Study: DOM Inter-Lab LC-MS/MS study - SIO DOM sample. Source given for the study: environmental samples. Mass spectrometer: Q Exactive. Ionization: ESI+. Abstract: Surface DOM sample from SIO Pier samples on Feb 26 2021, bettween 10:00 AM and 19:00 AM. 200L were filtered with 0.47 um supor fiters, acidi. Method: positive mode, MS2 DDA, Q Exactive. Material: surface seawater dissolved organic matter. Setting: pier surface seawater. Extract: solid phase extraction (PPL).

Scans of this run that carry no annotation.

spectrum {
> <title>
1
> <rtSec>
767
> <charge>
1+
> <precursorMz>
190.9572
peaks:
108.904	100
149.931	62
167.941	23
190.957	11
}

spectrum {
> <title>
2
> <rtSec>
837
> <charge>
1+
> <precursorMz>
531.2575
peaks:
57.070	4
73.028	4
81.070	8
95.086	10
97.065	6
97.101	4
98.984	5
105.001	12
107.086	5
109.101	5
121.101	4
123.080	7
165.922	4
229.001	7
359.256	6
393.135	4
467.110	5
531.257	100
}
